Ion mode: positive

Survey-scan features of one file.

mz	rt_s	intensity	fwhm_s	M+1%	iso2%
100.515	598	1.7e1	4	-	-
141.961	599	4.5e1	26	-	-
111.985	599	1.7e1	7	-	-
139.993	601	2.3e1	4	-	-
186.956	602	3.6e1	8	-	-
447.223	604	2.1e1	3	-	-
111.521	604	1.7e1	5	-	-
502.252	604	1.7e1	5	29	-
416.185	605	4.5e1	4	-	-
446.223	605	6.1e1	4	-	-
437.165	605	5.6e1	6	-	-
158.002	606	3.5e1	9	-	-
139.989	606	2.5e1	12	-	-
115.967	607	2.1e1	13	-	-
318.288	608	7.4e1	5	-	-
130.966	608	3.8e1	5	-	-
154.987	609	1.8e1	3	-	-
128.954	609	3.9e1	14	-	-
347.272	609	2.3e1	4	-	-
361.300	611	3.0e1	6	-	-
346.276	612	8.6e1	10	-	-
100.512	613	2.9e1	22	-	-
130.010	613	1.8e1	16	-	-
115.969	614	2.0e1	9	-	-
143.962	614	1.6e1	5	-	-
1033.425	615	2.8e1	6	-	-
361.288	615	2.3e1	7	-	-
130.969	616	3.2e1	5	-	-
732.223	616	2.1e1	2	-	-
141.964	616	3.8e1	8	-	-
191.175	617	3.7e1	3	-	-
415.192	618	2.2e1	4	-	-
735.217	618	1.6e1	4	-	-
135.118	618	5.0e1	12	-	-
309.194	618	2.0e1	3	-	-
111.522	618	2.0e1	8	-	-
704.278	619	7.7e1	5	-	-
405.315	619	4.0e1	4	-	-
341.247	619	2.7e1	5	-	-
633.243	619	2.0e1	6	-	-
